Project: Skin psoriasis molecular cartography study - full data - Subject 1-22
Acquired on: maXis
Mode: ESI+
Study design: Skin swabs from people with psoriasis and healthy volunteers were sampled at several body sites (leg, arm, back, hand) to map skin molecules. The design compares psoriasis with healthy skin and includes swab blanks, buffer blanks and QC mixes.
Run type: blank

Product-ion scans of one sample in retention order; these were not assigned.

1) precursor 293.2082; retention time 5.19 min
strong (>30%): 293.2103
medium (5-30%): 85.0295 176.1449 179.1079 215.1072 221.1209 235.0909 241.0891 254.1270 264.8926

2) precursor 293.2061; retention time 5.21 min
strong (>30%): 293.2086
medium (5-30%): 101.0576 239.1326

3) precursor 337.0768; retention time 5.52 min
strong (>30%): 337.0764
medium (5-30%): 114.0907 226.0613 234.9264 296.1560 321.2574 334.8368 335.1903

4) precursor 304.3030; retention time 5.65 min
strong (>30%): 304.3016
medium (5-30%): 91.0541 124.1092 212.2369
weak (<5%): 205.7851 213.2482 298.9182

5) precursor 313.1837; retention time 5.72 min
strong (>30%): 313.1800
medium (5-30%): 85.1029 91.0526 105.0725 140.9964 185.0229 213.1300 295.1754
weak (<5%): 187.2089 227.1469 280.1997

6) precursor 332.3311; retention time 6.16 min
strong (>30%): 332.3340
medium (5-30%): 240.2738
weak (<5%): 91.0548 119.0737 207.1211 241.2757 246.0984 330.0665

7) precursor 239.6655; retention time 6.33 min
strong (>30%): 165.1031 192.9802 196.0927 204.1227 209.1144 217.7745 218.1004 218.1358 219.1370 225.1491
medium (5-30%): 151.0890 177.0352 216.0514 221.1197 232.1158

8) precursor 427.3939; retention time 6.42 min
strong (>30%): 324.3261 427.3917
medium (5-30%): 325.3283
weak (<5%): 161.0004 236.0326 269.1396 309.0971 385.1759 405.9213 411.2761 425.2917

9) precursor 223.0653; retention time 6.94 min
strong (>30%): 223.0682
medium (5-30%): 181.9805 207.0342 208.0355 209.0164 216.9730

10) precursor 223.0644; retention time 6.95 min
strong (>30%): 223.0652
medium (5-30%): 163.0727 189.0216 192.0144 207.0349 210.0053
weak (<5%): 196.1706

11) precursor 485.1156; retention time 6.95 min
strong (>30%): 485.1109
medium (5-30%): 266.9891 268.1267 270.9796 298.0782 300.0666 356.0714 395.2052 483.2151
weak (<5%): 297.6765 305.0615 364.8584 371.2628 372.1078 374.0930 483.2544

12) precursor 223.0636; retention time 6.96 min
strong (>30%): 223.0640
medium (5-30%): 97.9670 191.0006 191.9934 198.9917 200.9743 209.0110

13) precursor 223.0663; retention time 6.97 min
strong (>30%): 191.0047 223.0644
medium (5-30%): 183.0926 208.0303 209.0206

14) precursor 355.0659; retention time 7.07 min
strong (>30%): 331.3042 332.3025
medium (5-30%): 97.1030 152.0864 175.1111 179.1067 179.1296 181.1203 223.0883 254.1333 285.0138 295.1457 313.2905 314.2950 314.3152 333.3208 349.3203 350.3278 353.1983 353.2302
weak (<5%): 131.0895

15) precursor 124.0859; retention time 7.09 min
strong (>30%): 124.0877
medium (5-30%): 124.0349

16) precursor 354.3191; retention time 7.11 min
strong (>30%): 331.3036 354.3174
medium (5-30%): 86.0503 99.0610 101.0391 111.0627 131.0884 135.0802 163.1456 183.0658 229.1976 230.1382 279.1134 285.0306 313.2972 314.2875 333.2931 338.3383
weak (<5%): 227.0185 349.3188

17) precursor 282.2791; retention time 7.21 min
strong (>30%): 282.2815
medium (5-30%): 97.0984 107.9674 109.1080 123.0430 135.1178 198.2259 203.1781 214.2047 240.9503 241.1014 253.2525 265.2407 266.2531

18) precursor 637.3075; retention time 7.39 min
strong (>30%): 337.0270 581.2444 637.3063
medium (5-30%): 239.0473 338.0296 393.0869 394.0981 469.1178 525.1806 526.1896 582.2440 583.2493
weak (<5%): 117.0906 160.0854 181.0208 211.0946 231.0734 254.9773 293.1409 297.1130 307.0190 339.0353 344.2256 351.1717 393.0393 470.1695 527.1753 541.4179 549.3090 572.3212 581.4873 583.3679 584.2521

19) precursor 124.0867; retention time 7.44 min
strong (>30%): 124.0870
medium (5-30%): 107.0580

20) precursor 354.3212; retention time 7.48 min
strong (>30%): 331.3033 354.3175
medium (5-30%): 89.0414 95.0126 97.0468 113.0773 117.0763 131.0881 147.0854 163.1116 168.0318 313.2947 314.2892 320.6972 332.3026
weak (<5%): 93.1051 99.1154 111.1157 127.0975 135.0771 162.0946 187.1536 191.0434 211.2358 271.2405 289.2474 295.2737 301.2598 315.2882 329.7468 333.2939 350.3201

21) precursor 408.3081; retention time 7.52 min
strong (>30%): 221.1736 236.1620 250.1794 266.1729
medium (5-30%): 81.0180 122.0542 130.9906 136.0715 139.0812 164.1080 178.1180 179.1276 195.1107 220.1672 222.1833 243.0903 247.1791 248.1603 249.2141 251.1298 251.1744 262.1926 278.2110 317.7518 334.1939 362.2934 388.1731 391.2983 406.2915
weak (<5%): 250.2228 255.8866 268.1754 326.1891

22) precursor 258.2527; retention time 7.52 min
strong (>30%): 97.0613 103.0758 111.0818 117.0912 121.0991 135.1153 163.1405 164.1471 167.1454 181.1615 187.1689 234.2049
medium (5-30%): 89.0624

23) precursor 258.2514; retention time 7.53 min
strong (>30%): 89.0577 258.2492
medium (5-30%): 81.0644 95.0855 103.0751 107.0847 113.1300 117.0904 121.0851 123.1173 153.1220 181.1534 185.1528 219.2084 237.2231

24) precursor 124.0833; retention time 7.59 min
strong (>30%): 124.0862
medium (5-30%): 123.0900 123.9593 124.0390

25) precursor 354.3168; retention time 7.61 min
strong (>30%): 331.3029 354.3177
medium (5-30%): 99.0448 112.1262 117.0688 147.0789 216.9271 253.2877 295.2738 313.2954 314.2975 332.3022 333.3015
weak (<5%): 95.0184 97.0990 98.1043 113.0743 131.0874 161.1058 199.0334 223.0972 252.2218 254.1303 272.2449 285.2642 306.0160 335.3063 349.2987 350.3157 351.3071 352.1258

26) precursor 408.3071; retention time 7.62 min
strong (>30%): 81.0188 220.1677 221.1741 222.1853 250.1798 266.1727 362.2974
medium (5-30%): 94.0256 106.0680 164.1116 179.1234 192.1058 192.1430 206.1473 223.1962 236.1720 248.1571 249.2100 251.1817

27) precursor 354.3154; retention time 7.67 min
strong (>30%): 331.3044 332.3117
medium (5-30%): 97.0971 99.0668 107.0539 108.0541 131.0916 135.0821 139.1552 147.0785 230.1418 246.2310 252.2771 308.2733 313.1884 313.2937 333.2987 349.3146 350.3157 352.2492
weak (<5%): 127.0929 165.9249 223.0965 247.1052 251.2798 252.8664 267.2387 288.1943 290.2560 314.2992

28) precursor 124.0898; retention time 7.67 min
strong (>30%): 124.0869
medium (5-30%): 123.0900 124.0384
weak (<5%): 124.1362

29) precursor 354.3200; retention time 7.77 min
strong (>30%): 313.2939 331.3033 354.3212
medium (5-30%): 88.0216 95.0159 97.0986 99.0615 111.1215 117.0712 128.0975 131.0855 147.0823 163.0683 224.0616 251.2727 253.2834 263.2201 266.2218 295.2807 314.3002 315.2931 332.3054 349.3152 350.3076
weak (<5%): 113.0780 168.1842 211.1031 230.1502 257.2217 295.1678 297.2923 303.2623 330.8623 333.3270 339.1671

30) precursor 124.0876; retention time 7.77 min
strong (>30%): 124.0855
medium (5-30%): 124.0344
weak (<5%): 123.0982 124.3948

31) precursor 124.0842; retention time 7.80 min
strong (>30%): 124.0872
weak (<5%): 115.9634

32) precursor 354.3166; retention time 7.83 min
strong (>30%): 331.3041 354.3184
medium (5-30%): 77.0072 117.0725 131.0882 147.0816 171.0654 179.1453 184.1070 205.0876 243.0365 275.2469 293.2828 313.2984 314.2933 332.3032 333.3081
weak (<5%): 99.0587 99.1180 107.0522 113.0757 167.1434 200.8792 243.2226 245.2141 247.2038 286.1331 315.2114 329.2888 333.3396

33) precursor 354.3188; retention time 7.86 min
strong (>30%): 331.3025 332.3067 354.3191
medium (5-30%): 117.0715 161.0957 313.2919 333.3056 349.3173
weak (<5%): 85.1055 109.0530 113.0745 131.0893 221.0737 253.1307 253.2859 261.2150 329.1690 331.9578 339.1464 350.3081 351.8678

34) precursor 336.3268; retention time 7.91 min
strong (>30%): 319.3026 336.3292
medium (5-30%): 141.1621 167.1431 179.1394 193.1600 221.2341 222.2296 226.2157 238.2146 259.2429 260.8590 299.1998 301.2821 320.2996 334.1669
weak (<5%): 259.2029 317.6555 319.9081

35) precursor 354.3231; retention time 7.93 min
strong (>30%): 313.2964 331.3010 332.3083 354.3209
medium (5-30%): 95.0159 103.0629 132.0935 149.0993 219.2194 298.1788 319.3085 349.3111
weak (<5%): 88.0255 97.0453 117.0705 145.1031 181.1989 188.1477 221.2297 235.0939 296.2769 310.1325 314.2878 321.1526 323.8556 330.3221 333.2964 340.0586 350.3163

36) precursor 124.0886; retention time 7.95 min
strong (>30%): 124.0872
weak (<5%): 108.0617

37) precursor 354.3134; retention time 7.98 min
strong (>30%): 331.3018 354.3186
medium (5-30%): 99.0610 113.0795 117.0720 131.0867 147.0833 295.2847 313.2900 314.2936 315.2933 332.3052 349.3130
weak (<5%): 79.0172 87.0257 95.0146 97.0447 98.0392 125.0597 149.0949 161.1075 191.1739 209.1085 211.0404 228.1181 239.1021 251.2744 253.2836 261.2245 281.2779 292.1542 296.2952 313.1786 327.2433 329.2819 333.3009

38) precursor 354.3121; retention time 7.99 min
strong (>30%): 331.3030 354.3171
medium (5-30%): 113.0742 147.0883 313.2944 332.3030 333.2941 349.3183 350.3214
weak (<5%): 77.0041 95.0190 99.0640 112.0666 117.0763 127.0950 131.0900 148.0762 149.0834 165.0948 227.1327 231.2043 233.1920 245.2333 251.2731 263.2436 293.2700 314.2876 329.2927 334.2921

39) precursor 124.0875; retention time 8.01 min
strong (>30%): 124.0878
medium (5-30%): 124.0357
weak (<5%): 123.0963

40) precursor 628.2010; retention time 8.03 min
strong (>30%): 223.0668 371.1017 372.0999
medium (5-30%): 207.0331 225.0405 227.0237 266.9994 281.0539 285.0133 287.0154 297.0833 298.0905 299.0577 300.0688 355.0718 356.0640 357.0757 359.0251 373.0977 445.1198 446.1189
weak (<5%): 203.1351 208.0369 224.0700 226.0479 248.9877 283.0293 284.0346 286.0125 343.1803 358.0760 374.1093 375.0786 429.0886 430.0902 447.1161
